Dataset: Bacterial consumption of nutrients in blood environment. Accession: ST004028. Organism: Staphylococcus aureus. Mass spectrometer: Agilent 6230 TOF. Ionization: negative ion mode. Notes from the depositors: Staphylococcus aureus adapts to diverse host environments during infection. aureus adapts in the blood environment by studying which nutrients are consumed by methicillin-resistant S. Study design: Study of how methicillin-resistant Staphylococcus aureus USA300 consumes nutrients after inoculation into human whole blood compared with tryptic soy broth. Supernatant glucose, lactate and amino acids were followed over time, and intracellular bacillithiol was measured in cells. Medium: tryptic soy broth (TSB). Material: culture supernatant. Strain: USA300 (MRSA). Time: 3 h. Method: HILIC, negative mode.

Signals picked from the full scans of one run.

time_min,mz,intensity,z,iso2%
1.79,162.838,1.8e4,-,-
1.79,160.840,1.8e4,-,-
1.79,462.026,1.6e4,-,-
1.79,96.921,1.4e4,-,-
1.79,84.976,1.1e4,-,-
1.80,173.055,2.4e4,-,-
1.80,290.087,2.4e4,-,-
1.80,449.176,2.2e4,-,-
1.80,796.311,1.7e4,-,-
1.80,232.764,1.4e4,-,-
1.80,601.256,1.1e4,-,-
1.80,234.762,1.0e4,-,-
1.82,882.279,1.8e4,-,-
1.82,417.010,1.4e4,-,-
1.84,935.338,4.4e4,-,-
1.84,620.929,3.9e4,-,-
1.84,844.239,3.4e4,-,-
1.84,599.123,3.0e4,-,-
1.84,759.224,2.7e4,-,-
1.84,330.049,2.6e4,-,-
1.84,856.227,2.5e4,1,-
1.84,953.348,2.0e4,-,-
1.85,686.174,4.2e4,-,-
1.85,238.986,3.8e4,-,-
1.85,386.034,3.6e4,-,-
1.85,396.034,3.4e4,-,-
1.85,453.033,2.9e4,-,-
1.85,316.034,2.1e4,-,-
1.85,480.078,2.0e4,-,-
1.85,613.142,1.6e4,-,-
1.85,168.981,1.4e4,-,-
1.85,542.159,1.3e4,-,-
1.85,476.108,1.2e4,-,-
1.85,1022.377,8.6e3,-,-
1.85,362.027,8.4e3,-,-
1.85,738.219,6.8e3,-,-
1.85,620.172,6.4e3,-,-
1.87,992.266,4.0e4,1,17
1.87,698.227,3.4e4,1,-
1.87,442.094,3.1e4,-,-
1.87,115.920,2.8e4,-,-
1.87,1090.243,2.5e4,1,-
1.87,568.164,2.3e4,-,-
1.87,436.148,1.7e4,-,-
1.87,670.171,1.7e4,-,-
1.87,444.090,1.6e4,-,-
1.87,538.182,1.1e4,-,-
1.87,796.207,1.1e4,-,-
1.87,465.126,9.8e3,-,-
1.87,534.126,9.5e3,-,-
1.87,622.082,8.1e3,-,-
1.87,458.012,7.6e3,-,-
1.87,351.069,7.1e3,-,-
1.89,325.045,5.3e4,-,-
1.89,1065.925,2.7e4,-,-
1.89,142.927,1.9e4,-,-
1.89,585.105,1.9e4,-,-
1.89,1056.964,1.5e4,-,-
1.89,407.131,1.4e4,-,-
1.89,733.236,1.4e4,1,-
1.89,375.109,1.3e4,-,-
1.89,474.108,1.2e4,-,-
1.89,439.123,1.2e4,-,-
1.89,658.174,1.1e4,-,-
1.89,116.926,9.0e3,-,-
1.89,742.038,8.3e3,-,-
1.89,447.022,8.1e3,-,-
1.89,666.154,7.8e3,-,-
1.89,130.930,7.0e3,-,-
1.89,488.126,6.8e3,-,-
1.90,409.144,4.5e4,1,-
1.90,501.138,2.4e4,1,-
1.90,544.995,2.1e4,-,-
1.90,642.971,1.8e4,-,-
1.90,133.922,1.8e4,-,-
1.90,423.026,1.2e4,-,-
1.90,460.100,7.6e3,-,-
1.90,136.973,6.5e3,-,-
1.90,479.025,6.1e3,-,-
1.92,343.028,4.1e4,1,-
1.92,381.012,3.1e4,1,-
1.92,114.932,3.1e4,-,-
1.92,294.027,2.3e4,-,-
1.92,267.058,1.0e4,-,-
1.92,193.025,8.2e3,-,-
1.92,473.096,7.2e3,-,-
1.92,644.164,7.0e3,-,-
1.92,196.053,6.7e3,-,-
1.92,782.349,6.1e3,-,-
1.92,221.031,6.0e3,-,-
1.94,283.032,4.5e4,1,-
1.94,510.087,3.7e4,-,-
1.94,523.013,3.4e4,-,-
1.94,565.188,2.5e4,-,-
1.94,647.064,2.3e4,1,-
1.94,459.170,2.1e4,1,-
1.94,308.999,2.0e4,-,-
1.94,497.161,2.0e4,-,-
1.94,271.992,1.5e4,-,-
1.94,672.150,1.5e4,1,-
1.94,463.086,1.0e4,-,-
1.94,1066.927,9.5e3,-,-
1.94,723.278,8.6e3,-,-
1.94,290.083,8.5e3,-,-
1.94,702.178,8.5e3,-,-
1.94,596.214,7.3e3,-,-
1.94,626.213,7.3e3,-,-
1.94,414.089,6.7e3,-,-
1.95,388.063,3.9e4,-,-
1.95,517.132,2.7e4,1,-
1.95,455.086,2.2e4,-,-
1.95,567.146,2.1e4,-,-
1.95,602.197,1.7e4,-,-
1.95,454.109,1.6e4,-,-
1.95,1158.987,1.4e4,1,-
1.95,437.047,1.3e4,-,-
1.95,683.285,1.3e4,-,-
1.95,185.055,1.2e4,-,-
1.95,268.990,9.5e3,-,-
1.95,272.923,8.4e3,-,-
1.95,113.935,8.1e3,-,-
1.95,416.105,7.4e3,-,-
1.95,543.140,6.7e3,-,-
1.95,424.162,6.7e3,-,-
1.95,514.114,6.1e3,-,-
1.97,1125.339,4.1e4,1,17
1.97,212.910,1.8e4,-,-
1.97,554.176,1.8e4,-,-
1.97,889.069,1.7e4,1,-
1.97,254.912,1.4e4,-,-
1.97,395.128,1.4e4,-,-
1.97,352.889,1.4e4,-,-
1.97,445.156,1.3e4,-,-
1.97,1027.362,1.2e4,1,-
1.97,252.951,1.1e4,-,-
1.97,656.211,9.2e3,-,-
1.97,323.061,8.5e3,-,-
1.97,350.929,6.5e3,-,-
1.97,1107.007,6.3e3,-,-
1.99,1005.381,5.1e4,1,19
1.99,187.000,3.3e4,-,-
1.99,987.046,2.4e4,1,-
1.99,329.011,1.4e4,-,-
1.99,282.962,1.0e4,-,-
1.99,624.208,9.9e3,-,-
1.99,251.043,8.2e3,-,-
2.00,334.879,1.4e4,-,-
2.00,891.385,1.2e4,1,-
2.00,669.269,8.5e3,-,-
2.02,233.946,4.4e4,-,-
2.02,747.129,3.4e4,1,11
2.02,701.175,2.6e4,-,-
2.02,725.240,9.9e3,1,-
2.04,432.856,7.9e3,-,-
2.05,965.063,2.2e4,-,-
2.05,1085.023,1.8e4,-,-
2.05,466.062,1.2e4,-,-
2.05,469.099,1.1e4,-,-
2.05,216.068,7.4e3,-,-
2.05,749.299,6.6e3,-,-
2.07,527.173,2.2e4,-,-
2.07,368.085,8.7e3,-,-
2.07,1183.000,6.9e3,-,-
2.09,530.979,2.3e4,1,-
2.10,777.242,6.5e3,1,-
2.12,628.956,4.4e4,1,-
2.12,453.137,3.7e4,1,-
2.12,442.086,3.7e4,-,-
2.12,606.974,1.1e4,-,-
2.12,726.933,7.0e3,-,-
2.15,582.183,1.9e4,-,-
2.15,571.129,1.3e4,1,-
2.15,489.183,1.1e4,-,-
2.15,566.220,1.1e4,1,-
2.15,846.893,7.6e3,-,-
2.15,748.916,6.5e3,-,-
2.17,414.879,1.1e4,-,-
2.17,143.977,9.9e3,-,-
2.17,250.970,7.8e3,-,-
2.19,635.174,8.8e3,-,-
2.20,518.981,1.3e4,-,-
2.22,608.834,2.8e4,-,-
2.22,565.131,2.0e4,1,-
2.22,632.791,7.4e3,-,-
2.22,865.996,6.6e3,-,-
2.24,768.018,2.4e4,-,-
2.24,513.158,1.8e4,-,-
2.24,483.146,1.6e4,-,-
2.24,638.940,1.1e4,1,-
2.24,648.061,1.1e4,-,-
2.24,354.125,8.7e3,-,-
2.25,490.881,6.8e3,-,-
2.25,634.186,6.4e3,-,-
2.27,550.083,5.0e4,-,-
2.27,467.153,3.1e4,1,-
2.27,788.191,1.6e4,1,-
2.27,1006.126,1.4e4,1,-
2.27,670.041,1.4e4,-,-
2.27,887.977,6.9e3,-,-
2.29,908.149,2.8e4,1,14
2.29,810.171,1.9e4,1,-
2.29,1126.085,9.4e3,1,-
2.29,1021.622,6.0e3,-,-
2.30,224.865,4.7e4,-,-
2.30,1017.971,2.3e4,-,-
2.30,308.939,6.5e3,-,-
2.32,335.960,2.5e4,1,-
2.32,159.964,1.9e4,-,-
2.32,1115.949,1.5e4,-,-
2.32,398.095,1.2e4,-,-
2.32,839.092,9.5e3,1,-
2.32,596.193,7.6e3,-,-
2.34,621.156,3.6e4,-,-
2.34,496.073,1.2e4,-,-
2.34,98.972,1.1e4,-,-
2.34,144.974,9.6e3,-,-
2.34,226.862,9.5e3,-,-
2.35,711.105,2.3e4,1,-
2.35,907.058,1.5e4,-,-
2.35,689.125,1.4e4,-,-
2.35,741.117,8.5e3,1,-
2.37,809.082,4.5e4,1,10
2.37,624.191,1.6e4,1,-
2.37,1027.016,1.3e4,-,-
2.37,537.100,9.6e3,-,-
2.37,1124.996,8.5e3,-,-
2.39,608.194,1.5e4,1,-
2.39,395.191,1.5e4,1,-
2.39,391.904,1.0e4,-,-
2.39,929.040,9.4e3,1,-
2.39,439.122,8.5e3,-,-
2.40,586.853,2.4e4,-,-
2.40,851.210,6.9e3,1,-
2.40,1069.147,6.2e3,-,-
2.42,1135.337,1.4e4,1,19
2.42,972.173,6.6e3,-,-
2.44,820.427,3.0e4,1,10
2.44,1015.378,8.5e3,1,-
2.45,392.903,4.2e4,-,-
2.47,826.771,2.2e4,1,-
2.47,873.192,1.8e4,1,-
2.47,971.169,1.8e4,-,-
2.47,766.791,1.0e4,-,-
2.47,1037.367,8.7e3,-,-
2.49,668.815,2.4e4,-,-
2.49,965.171,1.1e4,-,-
2.49,748.240,9.4e3,-,-
2.50,583.198,1.8e4,-,-
2.50,717.803,1.8e4,1,-
2.50,492.079,8.8e3,-,-
2.50,1091.127,7.4e3,-,-
2.52,505.143,4.4e4,1,-
2.52,482.057,2.6e4,-,-
2.52,510.159,2.4e4,-,-
2.52,551.118,1.5e4,-,-
2.52,867.195,1.1e4,1,-
2.52,672.177,9.9e3,-,-
2.52,686.331,7.3e3,-,-
2.54,384.080,5.2e4,1,-
2.54,649.259,5.1e4,1,8
2.54,453.137,3.8e4,1,-
2.54,655.247,3.4e4,-,-
2.54,747.236,2.4e4,-,-
2.54,619.826,1.8e4,1,-
2.54,777.783,1.4e4,-,-
2.54,551.282,1.0e4,-,-
2.54,570.838,8.0e3,-,-
2.54,632.814,7.5e3,-,-
2.55,651.097,1.2e4,-,-
2.55,468.043,1.1e4,-,-
2.57,523.179,4.0e4,1,-
2.57,394.101,1.5e4,-,-
2.57,62.964,1.5e4,-,-
2.57,421.181,7.8e3,-,-
2.59,375.009,5.3e4,-,-
2.59,750.775,3.6e4,-,-
2.59,469.102,3.1e4,-,-
2.59,536.008,2.9e4,-,-
2.59,216.927,2.7e4,-,-
2.59,512.071,2.6e4,-,-
2.59,848.752,2.5e4,-,-
2.59,652.222,2.5e4,1,17
2.59,370.064,2.2e4,-,-
2.59,345.020,2.2e4,-,-
2.59,323.030,2.2e4,-,-
2.59,679.806,1.8e4,-,-
2.59,543.135,1.7e4,-,-
2.59,655.966,1.6e4,-,-
2.59,946.730,1.2e4,-,-
2.59,584.191,1.1e4,-,-
2.59,402.996,1.1e4,-,-
2.59,656.254,1.1e4,-,-
2.59,719.256,9.7e3,1,-
2.59,581.829,9.0e3,-,-
2.59,316.113,8.9e3,-,-
2.59,739.784,8.3e3,-,-
2.59,837.763,7.7e3,-,-
2.59,775.925,7.6e3,-,-
2.59,784.304,7.5e3,-,-
2.59,690.796,7.3e3,-,-
2.59,873.903,7.2e3,-,-
2.59,511.159,7.1e3,-,-
2.60,179.054,3.9e4,-,-
2.60,519.158,2.8e4,1,-
2.60,336.886,2.0e4,-,-
2.60,426.166,1.6e4,-,-
2.60,557.990,1.2e4,-,-
2.60,475.030,1.0e4,-,-
2.60,551.168,8.8e3,-,-
2.60,788.774,8.3e3,-,-
2.60,576.179,7.7e3,-,-
2.60,690.380,6.6e3,-,-
2.60,459.121,6.6e3,-,-
2.60,196.028,6.1e3,-,-
2.60,751.197,6.0e3,-,-
2.62,242.075,4.3e4,-,-
2.62,652.799,2.8e4,-,-
2.62,546.205,2.4e4,1,-
2.62,553.121,2.1e4,-,-
2.62,372.082,1.7e4,-,-
2.62,578.196,1.6e4,1,53
2.62,816.341,1.0e4,-,-
2.62,377.052,1.0e4,-,-
2.62,470.097,9.5e3,-,-
2.62,793.405,8.7e3,-,-
2.62,735.225,8.5e3,-,-
2.62,479.111,7.1e3,-,-
2.62,663.269,6.7e3,-,-
2.62,538.179,6.7e3,-,-
2.62,349.055,6.5e3,-,-
2.62,381.099,6.3e3,-,-
2.64,380.085,3.9e4,-,-
2.64,434.863,3.0e4,-,-
2.64,463.132,2.6e4,1,-
2.64,365.047,2.3e4,-,-
2.64,455.111,2.1e4,-,-
2.64,478.063,1.9e4,-,-
2.64,540.167,1.6e4,-,-
2.64,540.224,1.6e4,1,-
2.64,504.055,1.5e4,-,-
2.64,516.228,1.3e4,1,-
2.64,594.214,1.2e4,-,-
2.64,326.989,9.6e3,-,-
2.64,570.176,9.6e3,-,-
2.64,712.186,9.1e3,-,-
2.64,188.003,8.9e3,-,-
2.64,308.097,8.4e3,-,-
2.64,496.931,7.3e3,-,-
2.64,810.249,6.7e3,1,-
2.64,601.242,6.6e3,-,-
2.65,406.075,4.4e4,1,-
2.65,388.064,2.6e4,1,-
2.65,564.201,2.5e4,1,-
2.65,491.227,2.0e4,1,-
2.65,364.943,1.5e4,-,-
2.65,254.912,1.3e4,-,-
2.65,278.981,1.2e4,-,-
2.65,409.209,9.8e3,-,-
2.65,941.313,9.7e3,1,-
2.65,519.258,8.8e3,-,-
2.65,820.306,8.2e3,1,52
2.65,558.147,8.0e3,1,-
2.65,734.215,7.9e3,-,-
2.65,712.262,7.7e3,-,-
2.65,1071.418,6.5e3,1,-
2.65,449.192,6.4e3,-,-
2.65,489.120,6.1e3,-,-
2.67,587.264,4.0e4,1,-
2.67,296.981,3.1e4,-,-
2.67,485.123,2.0e4,-,-
2.67,505.245,1.9e4,-,-
2.67,266.968,1.9e4,-,-
2.67,337.053,1.5e4,-,-
2.67,325.182,1.4e4,-,-
2.67,311.167,1.4e4,-,-
2.67,351.071,1.4e4,-,-
2.67,498.055,1.3e4,-,-
2.67,199.001,1.3e4,-,-
2.67,581.095,1.2e4,-,-
2.67,410.160,1.1e4,-,-
2.67,435.033,8.9e3,-,-
2.67,291.044,8.6e3,-,-
2.67,486.044,8.3e3,-,-
2.67,662.185,8.2e3,-,-
2.67,689.286,8.2e3,-,-
2.67,722.328,8.0e3,-,-
2.67,396.080,7.0e3,-,-
2.67,487.131,6.7e3,-,-
2.67,792.313,6.7e3,-,-
2.67,624.218,6.6e3,-,-
2.67,713.248,6.2e3,-,-
2.67,613.165,6.1e3,-,-
2.69,409.143,3.7e4,-,-
2.69,423.159,3.5e4,-,-
2.69,550.024,3.4e4,1,-
2.69,424.115,2.9e4,-,-
2.69,568.200,2.3e4,-,-
2.69,437.173,1.8e4,-,-
2.69,197.894,1.6e4,-,-
2.69,394.956,1.2e4,-,-
